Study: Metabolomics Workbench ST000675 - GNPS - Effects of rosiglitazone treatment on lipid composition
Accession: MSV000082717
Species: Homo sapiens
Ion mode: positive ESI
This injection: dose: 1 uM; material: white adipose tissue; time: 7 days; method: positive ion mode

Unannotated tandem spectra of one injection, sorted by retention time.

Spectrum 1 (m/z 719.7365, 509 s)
88.114 390
266.286 21
398.331 18
602.526 17
604.534 25
614.627 30
632.633 184
701.670 17
702.574 33
719.739 999

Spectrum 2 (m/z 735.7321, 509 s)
88.115 337
262.252 39
437.358 65
438.359 61
602.514 86
630.618 265
644.641 39
648.634 143
718.599 70
735.734 999

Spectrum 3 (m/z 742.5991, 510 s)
313.276 253
397.330 26
445.326 26
451.379 36
519.436 113
551.503 999
569.514 30
707.621 35
725.619 37
742.595 231

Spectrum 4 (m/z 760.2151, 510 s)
147.070 30
281.051 123
282.050 39
283.056 66
341.019 46
343.021 114
415.035 37
431.105 47
505.120 35
760.216 999

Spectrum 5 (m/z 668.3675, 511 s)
369.085 167
369.300 312
381.300 135
383.315 419
395.316 869
397.333 192
409.332 418
549.484 190
563.502 999
651.338 238

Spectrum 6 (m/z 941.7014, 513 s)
771.610 999
781.595 198
789.587 115
795.612 73
817.613 511
823.630 302
823.663 100
831.628 596
837.656 336
923.735 83

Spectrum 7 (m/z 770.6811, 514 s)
313.277 78
314.275 83
339.291 63
340.293 76
577.517 162
578.521 475
579.524 999
597.541 31
735.643 53
753.659 32

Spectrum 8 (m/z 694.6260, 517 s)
395.316 586
397.333 999
407.317 420
409.332 553
421.332 858
423.349 228
561.487 234
575.503 953
579.535 558
589.519 919

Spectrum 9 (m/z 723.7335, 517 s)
59.064 179
88.114 141
424.348 75
425.373 85
452.384 83
663.470 83
688.607 85
705.622 93
706.500 999
723.731 528

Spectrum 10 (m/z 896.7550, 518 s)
313.276 20
467.375 53
505.390 39
551.500 170
589.482 117
605.477 46
845.723 37
861.698 22
879.719 35
896.750 999

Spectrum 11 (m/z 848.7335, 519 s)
523.469 72
547.471 162
549.445 162
561.488 100
575.434 90
575.502 147
577.477 241
813.693 435
831.675 187
848.726 999

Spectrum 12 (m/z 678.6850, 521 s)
405.304 214
407.319 321
580.540 250
643.539 215
643.602 188
660.666 109
661.518 355
661.562 300
661.595 392
678.675 999

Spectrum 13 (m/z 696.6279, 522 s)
293.212 158
311.218 99
369.352 999
408.320 111
423.343 103
425.368 121
577.503 128
581.540 632
591.532 134
679.575 114

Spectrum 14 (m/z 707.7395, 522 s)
88.114 605
407.315 247
408.320 231
409.330 230
410.339 258
434.334 266
524.472 337
602.517 474
620.630 225
707.735 999

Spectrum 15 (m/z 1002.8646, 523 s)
88.114 292
577.513 362
603.529 999
605.530 334
667.518 311
917.730 274
935.721 322
949.803 418
967.804 438
985.771 307

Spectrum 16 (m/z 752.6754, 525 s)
88.115 617
479.373 14
493.430 20
495.442 22
521.457 60
523.472 36
549.489 101
575.500 23
577.526 22
752.674 999

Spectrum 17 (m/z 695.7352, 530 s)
339.292 118
340.293 110
395.353 120
396.353 133
422.334 31
578.523 37
580.536 471
660.600 999
678.602 72
695.728 33

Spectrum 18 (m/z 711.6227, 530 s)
410.337 95
411.336 174
412.345 139
413.354 93
437.355 153
438.357 88
577.510 100
578.511 224
606.544 119
711.624 999

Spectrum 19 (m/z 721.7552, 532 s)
88.114 458
424.382 39
549.484 48
550.492 137
576.506 58
616.643 42
634.647 180
686.610 191
704.621 73
721.754 999

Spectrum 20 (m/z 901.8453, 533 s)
575.503 126
576.508 198
602.477 131
602.520 194
604.467 119
627.462 167
628.464 332
866.724 597
883.730 196
884.702 999

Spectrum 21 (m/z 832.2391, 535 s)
221.084 48
281.052 89
341.017 36
355.069 275
415.036 59
429.090 47
503.109 45
575.504 34
600.503 87
832.237 999

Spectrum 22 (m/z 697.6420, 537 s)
397.331 396
398.335 536
410.335 286
423.347 581
424.350 999
426.366 242
550.490 381
564.500 549
578.522 697
592.532 547

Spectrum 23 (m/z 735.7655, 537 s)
435.346 433
436.351 573
437.363 578
438.367 859
461.363 472
462.367 774
548.476 499
550.492 653
576.507 715
602.522 999

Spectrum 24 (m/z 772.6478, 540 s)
451.375 100
473.362 59
475.380 114
499.361 102
517.434 67
599.500 67
601.520 69
754.709 256
755.618 104
772.639 999

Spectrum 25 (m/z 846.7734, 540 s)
547.472 89
549.486 192
573.488 812
575.503 172
577.517 68
589.483 75
590.487 119
601.520 119
811.716 157
829.728 999

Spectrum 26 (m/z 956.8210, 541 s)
88.114 61
601.520 48
627.535 30
639.500 46
657.508 28
903.738 48
905.756 101
921.749 124
938.780 42
956.809 999

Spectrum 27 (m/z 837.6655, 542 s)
524.475 158
537.451 188
538.455 313
549.487 264
550.490 498
563.467 517
564.470 999
566.485 344
592.501 414
820.708 228

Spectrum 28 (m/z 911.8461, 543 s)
578.524 77
599.504 72
614.485 100
619.525 76
620.531 133
638.489 66
823.640 999
876.744 151
893.720 581
894.725 480

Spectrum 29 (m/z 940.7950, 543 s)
575.504 64
601.519 152
603.532 47
623.501 103
625.515 80
649.515 72
651.532 35
905.753 999
923.764 63
940.788 719

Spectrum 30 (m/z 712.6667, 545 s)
411.348 202
412.351 417
413.355 336
437.363 311
438.367 780
439.370 778
495.431 197
551.494 299
578.521 355
579.525 999
